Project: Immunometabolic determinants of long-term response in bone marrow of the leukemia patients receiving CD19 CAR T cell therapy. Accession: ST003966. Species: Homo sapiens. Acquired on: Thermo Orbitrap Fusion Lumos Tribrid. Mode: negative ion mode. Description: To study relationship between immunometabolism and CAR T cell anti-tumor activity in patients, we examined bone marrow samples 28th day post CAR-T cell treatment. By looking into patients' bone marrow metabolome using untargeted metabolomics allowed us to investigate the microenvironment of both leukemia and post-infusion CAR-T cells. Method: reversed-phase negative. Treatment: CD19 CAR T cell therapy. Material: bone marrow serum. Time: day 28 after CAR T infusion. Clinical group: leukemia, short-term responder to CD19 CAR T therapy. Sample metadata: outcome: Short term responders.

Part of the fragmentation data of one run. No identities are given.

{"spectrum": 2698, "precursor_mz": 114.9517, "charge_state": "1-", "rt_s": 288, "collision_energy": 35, "moz": [40.9590, 41.9981, 44.9977, 47.0020, 68.9953, 97.9307, 114.9510], "abundance": [40, 71, 153, 125, 267, 320, 999]}

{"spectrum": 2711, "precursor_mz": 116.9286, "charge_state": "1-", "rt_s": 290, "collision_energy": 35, "moz": [73.0290, 99.9252, 116.9278], "abundance": [113, 999, 520]}

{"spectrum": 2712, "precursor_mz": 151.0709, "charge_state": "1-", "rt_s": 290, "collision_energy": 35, "moz": [44.9978, 86.0508, 88.0664, 106.0768, 151.0698], "abundance": [72, 435, 999, 738, 112]}

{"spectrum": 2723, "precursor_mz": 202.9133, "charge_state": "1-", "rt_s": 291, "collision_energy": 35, "moz": [50.7275, 53.0997, 54.8264, 63.2100, 71.2619, 73.7941, 91.6463, 95.6192, 121.6972, 171.4478, 178.2959, 189.6490, 191.9632], "abundance": [355, 223, 239, 219, 243, 237, 242, 305, 263, 259, 999, 305, 268]}

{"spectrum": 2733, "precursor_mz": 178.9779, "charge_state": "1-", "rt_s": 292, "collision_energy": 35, "moz": [44.9977, 47.0078, 59.0134, 88.9875, 90.9976, 134.9872], "abundance": [999, 216, 49, 109, 470, 297]}

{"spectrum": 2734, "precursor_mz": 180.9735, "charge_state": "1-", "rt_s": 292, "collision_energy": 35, "moz": [44.9977, 49.0035, 90.9037, 92.9194, 92.9932, 136.9828], "abundance": [999, 258, 59, 323, 468, 184]}

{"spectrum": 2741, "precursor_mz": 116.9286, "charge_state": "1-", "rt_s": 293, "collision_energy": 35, "moz": [73.0290, 99.9252, 116.9278], "abundance": [117, 999, 595]}

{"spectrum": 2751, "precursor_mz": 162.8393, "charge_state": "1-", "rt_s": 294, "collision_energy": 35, "moz": [44.9977, 47.0530, 59.0135, 92.9951, 94.9948, 118.9179, 118.9920, 119.0496, 134.9135, 145.8901, 162.8383], "abundance": [999, 181, 196, 209, 207, 990, 982, 242, 581, 326, 805]}

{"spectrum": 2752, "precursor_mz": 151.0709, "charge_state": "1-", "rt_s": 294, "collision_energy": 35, "moz": [44.9979, 86.0508, 88.0665, 106.0769, 151.0699], "abundance": [64, 437, 999, 779, 114]}

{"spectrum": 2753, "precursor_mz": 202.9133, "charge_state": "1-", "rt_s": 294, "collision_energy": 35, "moz": [41.9807, 44.9978, 46.9475, 51.0401, 75.0048, 124.8729], "abundance": [569, 842, 660, 698, 999, 666]}

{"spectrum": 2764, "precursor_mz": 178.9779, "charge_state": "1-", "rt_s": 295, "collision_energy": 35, "moz": [44.9977, 47.0078, 60.9927, 88.9876, 90.9975, 94.9926, 134.9872], "abundance": [999, 253, 42, 75, 439, 61, 306]}

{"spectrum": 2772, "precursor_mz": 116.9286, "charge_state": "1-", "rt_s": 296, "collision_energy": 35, "moz": [73.0290, 99.9252, 116.9279], "abundance": [125, 999, 587]}

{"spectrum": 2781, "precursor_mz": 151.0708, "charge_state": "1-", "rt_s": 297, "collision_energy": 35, "moz": [44.9978, 86.0508, 88.0664, 106.0769, 151.0700], "abundance": [68, 334, 999, 707, 101]}

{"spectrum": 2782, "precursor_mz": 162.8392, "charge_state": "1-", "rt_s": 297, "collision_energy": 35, "moz": [44.9977, 59.0134, 90.9954, 118.9177, 118.9917, 134.9131, 145.8901, 162.8382], "abundance": [883, 255, 211, 999, 810, 459, 364, 979]}

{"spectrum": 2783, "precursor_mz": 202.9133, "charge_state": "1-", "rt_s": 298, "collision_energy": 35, "moz": [44.9977, 45.8507, 46.4869, 50.7276, 54.8059, 75.0043, 80.5971, 94.7909, 178.2946], "abundance": [619, 418, 356, 548, 422, 478, 444, 412, 999]}

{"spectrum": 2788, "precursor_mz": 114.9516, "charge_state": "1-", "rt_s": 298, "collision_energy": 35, "moz": [41.9981, 44.9977, 47.0019, 68.9953, 71.0134, 89.8804, 94.8727, 97.9307, 114.9509], "abundance": [51, 149, 160, 227, 52, 50, 46, 290, 999]}

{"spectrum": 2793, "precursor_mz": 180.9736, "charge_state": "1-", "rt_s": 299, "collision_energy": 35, "moz": [44.9977, 49.0035, 68.9954, 90.9037, 92.9194, 92.9932, 136.9828], "abundance": [999, 301, 51, 57, 300, 460, 192]}

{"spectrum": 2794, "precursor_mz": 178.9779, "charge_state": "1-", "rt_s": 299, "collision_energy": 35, "moz": [44.9977, 47.0078, 60.9927, 88.9875, 90.9975, 134.8883, 134.9872], "abundance": [999, 222, 41, 72, 376, 46, 204]}

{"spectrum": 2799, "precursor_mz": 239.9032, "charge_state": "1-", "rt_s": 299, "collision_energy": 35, "moz": [46.9471, 48.0836, 56.7677, 65.0316, 71.1484, 77.2209, 86.9057, 149.5803, 149.5883, 149.5970, 149.6060, 149.6149, 149.6249, 149.6342, 149.6427, 149.6516, 174.7173, 178.2914, 178.2999], "abundance": [122, 149, 132, 128, 128, 132, 132, 252, 206, 237, 592, 945, 999, 710, 323, 219, 145, 252, 313]}

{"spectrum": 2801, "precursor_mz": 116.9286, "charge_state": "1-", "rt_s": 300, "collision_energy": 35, "moz": [73.0290, 99.9252, 116.9278], "abundance": [161, 999, 588]}

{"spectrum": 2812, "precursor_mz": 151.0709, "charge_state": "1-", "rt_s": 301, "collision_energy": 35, "moz": [44.9978, 86.0508, 88.0665, 106.0769, 151.0701], "abundance": [73, 373, 999, 712, 91]}

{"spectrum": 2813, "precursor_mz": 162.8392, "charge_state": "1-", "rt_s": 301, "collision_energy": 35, "moz": [44.9977, 116.9911, 118.9179, 118.9919, 119.0496, 134.9133, 145.8899, 162.8382], "abundance": [797, 157, 866, 661, 216, 361, 260, 999]}

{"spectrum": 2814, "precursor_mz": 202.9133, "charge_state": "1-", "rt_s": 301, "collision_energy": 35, "moz": [44.9976, 53.9750, 54.0582, 75.0048, 76.0214, 80.9196, 124.0409, 140.1420, 147.1818], "abundance": [633, 633, 599, 999, 589, 574, 550, 633, 567]}

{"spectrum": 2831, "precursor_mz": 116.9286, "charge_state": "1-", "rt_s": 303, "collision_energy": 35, "moz": [73.0290, 99.9252, 116.9279], "abundance": [148, 999, 571]}

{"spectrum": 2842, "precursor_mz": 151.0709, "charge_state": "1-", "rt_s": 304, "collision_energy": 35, "moz": [86.0508, 88.0664, 106.0769, 151.0698], "abundance": [420, 999, 701, 82]}

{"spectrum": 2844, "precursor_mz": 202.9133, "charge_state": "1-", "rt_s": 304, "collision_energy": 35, "moz": [75.0047, 82.9359, 112.0892, 149.8259, 170.9094], "abundance": [999, 440, 455, 453, 470]}

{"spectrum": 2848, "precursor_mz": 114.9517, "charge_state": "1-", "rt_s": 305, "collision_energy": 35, "moz": [41.9981, 44.9977, 47.0020, 68.9953, 71.0134, 97.9307, 114.9510], "abundance": [100, 141, 152, 273, 99, 320, 999]}

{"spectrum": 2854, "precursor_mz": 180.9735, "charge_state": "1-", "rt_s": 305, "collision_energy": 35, "moz": [44.9977, 49.0035, 68.9953, 90.9039, 92.9194, 92.9932, 112.9849, 136.9828], "abundance": [999, 315, 42, 44, 268, 537, 56, 215]}

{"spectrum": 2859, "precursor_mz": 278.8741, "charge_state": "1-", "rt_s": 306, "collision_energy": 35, "moz": [88.9189, 110.8764, 157.1539, 193.0661, 194.8885, 203.9352, 221.0270, 222.8835], "abundance": [91, 94, 91, 97, 999, 102, 114, 669]}

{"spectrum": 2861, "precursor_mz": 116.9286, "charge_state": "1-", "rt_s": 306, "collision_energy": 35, "moz": [73.0290, 99.9252, 116.9278], "abundance": [144, 999, 610]}

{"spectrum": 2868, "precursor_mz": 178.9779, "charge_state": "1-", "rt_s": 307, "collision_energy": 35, "moz": [44.9977, 47.0078, 90.9976, 94.9925, 134.9872], "abundance": [999, 178, 350, 55, 197]}

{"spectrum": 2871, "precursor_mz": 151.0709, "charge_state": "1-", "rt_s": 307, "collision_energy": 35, "moz": [44.9978, 86.0508, 88.0665, 106.0770, 151.0701], "abundance": [72, 399, 999, 673, 92]}

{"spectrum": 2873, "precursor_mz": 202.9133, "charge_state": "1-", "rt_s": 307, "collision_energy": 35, "moz": [43.0185, 44.9978, 57.0748, 72.0297, 75.0048, 79.9249, 103.9157, 114.8494, 167.0272, 182.8487], "abundance": [725, 980, 687, 777, 999, 637, 724, 769, 743, 708]}

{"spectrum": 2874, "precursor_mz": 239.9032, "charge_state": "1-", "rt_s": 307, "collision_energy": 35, "moz": [66.3288, 81.1436, 104.1974, 149.5565, 149.5908, 149.5994, 149.6076, 149.6170, 149.6270, 149.6360, 149.6449, 149.6532, 149.6620, 149.6706, 178.2976, 212.4411], "abundance": [143, 142, 139, 148, 205, 282, 652, 999, 923, 556, 282, 284, 156, 185, 310, 146]}

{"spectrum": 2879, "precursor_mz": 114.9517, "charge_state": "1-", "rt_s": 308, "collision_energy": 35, "moz": [41.9982, 44.9977, 47.0020, 59.0135, 68.9953, 68.9973, 97.9308, 114.9510], "abundance": [90, 173, 140, 88, 223, 67, 291, 999]}

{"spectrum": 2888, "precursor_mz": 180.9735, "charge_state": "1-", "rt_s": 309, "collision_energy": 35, "moz": [44.9977, 49.0035, 68.9954, 90.9038, 92.9194, 92.9932, 112.9849, 136.9828], "abundance": [999, 284, 44, 76, 286, 478, 53, 175]}

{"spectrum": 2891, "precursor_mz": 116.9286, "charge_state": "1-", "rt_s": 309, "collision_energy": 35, "moz": [73.0290, 99.9251, 116.9278], "abundance": [171, 999, 563]}

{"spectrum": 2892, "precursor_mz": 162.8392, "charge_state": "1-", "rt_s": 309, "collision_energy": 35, "moz": [44.9977, 46.9840, 85.8863, 92.9952, 118.9178, 118.9918, 134.9132, 145.8897, 160.2053, 162.8383], "abundance": [950, 185, 208, 214, 957, 999, 698, 207, 238, 996]}

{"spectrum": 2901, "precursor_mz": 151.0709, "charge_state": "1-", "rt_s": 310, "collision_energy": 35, "moz": [44.9978, 86.0509, 88.0665, 106.0770, 151.0701], "abundance": [100, 437, 999, 639, 129]}

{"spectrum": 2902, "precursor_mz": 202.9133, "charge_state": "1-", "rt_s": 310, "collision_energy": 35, "moz": [46.3496, 47.5460, 49.5241, 50.7283, 53.2110, 58.3696, 60.1544, 64.1759, 75.0048, 93.1828, 96.2158, 99.4699, 120.4487, 162.2312, 178.2919, 178.3011, 189.2278], "abundance": [378, 445, 373, 894, 390, 412, 458, 520, 846, 419, 489, 421, 442, 466, 999, 911, 476]}

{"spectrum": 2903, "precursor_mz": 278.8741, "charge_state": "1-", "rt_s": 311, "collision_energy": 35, "moz": [50.7279, 52.2132, 54.8368, 70.8091, 85.3054, 98.6015, 110.6373, 169.6548, 177.4397, 178.3005, 194.8884, 222.8833], "abundance": [185, 106, 127, 148, 113, 129, 129, 116, 151, 254, 999, 619]}

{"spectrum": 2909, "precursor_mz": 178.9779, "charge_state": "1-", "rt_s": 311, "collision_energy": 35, "moz": [44.9977, 47.0078, 90.9976, 134.9872], "abundance": [999, 203, 412, 214]}

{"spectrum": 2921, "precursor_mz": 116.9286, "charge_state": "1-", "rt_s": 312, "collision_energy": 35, "moz": [73.0290, 99.9252, 116.9279], "abundance": [180, 999, 559]}

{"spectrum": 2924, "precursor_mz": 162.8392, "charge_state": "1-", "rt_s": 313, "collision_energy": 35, "moz": [44.9977, 59.0133, 92.9952, 106.8948, 118.9179, 118.9919, 119.0497, 125.1186, 134.9132, 153.8387, 162.8382], "abundance": [742, 200, 193, 151, 700, 999, 249, 169, 453, 180, 532]}

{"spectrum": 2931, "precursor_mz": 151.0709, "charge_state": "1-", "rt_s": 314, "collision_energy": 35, "moz": [44.9978, 86.0508, 88.0664, 106.0770, 151.0701], "abundance": [44, 479, 999, 705, 106]}

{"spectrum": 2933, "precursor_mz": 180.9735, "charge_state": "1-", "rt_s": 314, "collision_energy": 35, "moz": [44.9977, 49.0035, 68.9953, 90.9038, 92.9194, 92.9932, 112.9850, 136.9828], "abundance": [999, 291, 64, 84, 287, 547, 45, 190]}

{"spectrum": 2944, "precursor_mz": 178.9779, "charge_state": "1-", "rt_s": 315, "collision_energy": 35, "moz": [44.9977, 47.0078, 90.9975, 134.9871], "abundance": [999, 199, 430, 208]}

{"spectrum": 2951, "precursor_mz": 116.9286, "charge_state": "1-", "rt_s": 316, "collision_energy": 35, "moz": [73.0290, 99.9252, 116.9279], "abundance": [167, 999, 576]}

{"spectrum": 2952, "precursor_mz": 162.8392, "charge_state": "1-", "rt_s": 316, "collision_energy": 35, "moz": [44.9977, 59.0135, 64.8956, 76.0287, 117.8492, 118.9179, 118.9918, 134.9131, 145.8902, 162.8384], "abundance": [941, 221, 177, 205, 183, 894, 999, 379, 220, 736]}

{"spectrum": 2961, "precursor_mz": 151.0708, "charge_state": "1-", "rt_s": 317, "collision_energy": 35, "moz": [44.9978, 86.0508, 88.0664, 106.0769, 151.0701], "abundance": [52, 494, 999, 828, 98]}

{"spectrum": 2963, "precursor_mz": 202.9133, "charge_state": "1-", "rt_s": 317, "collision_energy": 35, "moz": [44.9977, 75.0048, 116.0762, 162.1542], "abundance": [999, 999, 775, 847]}

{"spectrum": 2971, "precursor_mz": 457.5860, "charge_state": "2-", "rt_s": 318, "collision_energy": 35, "moz": [78.9585, 96.9691, 101.9402, 133.0146, 134.0464, 145.9300, 150.0413, 174.9552, 178.2913, 178.2995, 198.9354, 211.0002, 235.9254, 322.0435, 336.0418, 336.5429, 362.0496, 457.5842], "abundance": [153, 85, 46, 77, 999, 51, 544, 42, 47, 56, 52, 146, 46, 87, 79, 54, 50, 547]}

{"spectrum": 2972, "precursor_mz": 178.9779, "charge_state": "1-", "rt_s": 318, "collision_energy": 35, "moz": [44.9977, 47.0078, 90.9975, 92.9954, 134.9871], "abundance": [999, 209, 356, 41, 203]}

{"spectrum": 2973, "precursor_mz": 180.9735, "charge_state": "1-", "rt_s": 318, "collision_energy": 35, "moz": [44.9977, 49.0035, 68.9953, 90.9038, 92.9194, 92.9932, 112.9851, 136.9828], "abundance": [999, 310, 60, 76, 305, 468, 50, 216]}

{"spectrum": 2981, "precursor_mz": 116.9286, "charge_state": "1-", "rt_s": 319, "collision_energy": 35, "moz": [73.0290, 99.9251, 116.9278], "abundance": [135, 999, 571]}

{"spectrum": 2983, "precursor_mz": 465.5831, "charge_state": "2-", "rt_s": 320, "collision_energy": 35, "moz": [78.9585, 96.9690, 133.0148, 149.6143, 149.6243, 149.6337, 150.0413, 211.0002, 322.0429, 344.0387, 362.0494, 465.5813], "abundance": [123, 61, 178, 65, 72, 52, 999, 94, 53, 220, 46, 616]}

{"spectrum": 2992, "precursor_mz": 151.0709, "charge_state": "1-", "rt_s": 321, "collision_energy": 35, "moz": [44.9978, 86.0508, 88.0664, 106.0769, 151.0699], "abundance": [44, 313, 999, 652, 85]}

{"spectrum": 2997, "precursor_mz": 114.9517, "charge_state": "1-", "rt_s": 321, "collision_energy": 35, "moz": [41.9981, 44.9977, 47.0020, 63.9288, 68.9953, 71.0499, 97.9307, 114.9509], "abundance": [97, 227, 152, 48, 337, 49, 337, 999]}

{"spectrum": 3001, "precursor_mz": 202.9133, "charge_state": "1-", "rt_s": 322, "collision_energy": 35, "moz": [44.9978, 75.0047, 110.8879, 129.0041, 159.1476], "abundance": [457, 999, 347, 466, 458]}

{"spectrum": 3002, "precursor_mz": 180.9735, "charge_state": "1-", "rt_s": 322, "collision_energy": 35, "moz": [44.9977, 49.0035, 68.9952, 90.9037, 92.9194, 92.9932, 112.9848, 136.9828], "abundance": [999, 270, 57, 58, 286, 428, 53, 152]}

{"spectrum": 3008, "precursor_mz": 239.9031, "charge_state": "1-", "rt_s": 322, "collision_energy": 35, "moz": [47.0587, 96.0451, 177.1955, 193.8833], "abundance": [881, 941, 957, 999]}

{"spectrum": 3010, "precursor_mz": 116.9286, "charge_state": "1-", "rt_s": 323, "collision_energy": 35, "moz": [73.0290, 99.9252, 116.9278], "abundance": [154, 999, 570]}

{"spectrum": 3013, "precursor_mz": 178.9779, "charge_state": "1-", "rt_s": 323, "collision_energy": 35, "moz": [44.9977, 47.0078, 84.9902, 90.9975, 134.9871], "abundance": [999, 226, 66, 410, 181]}
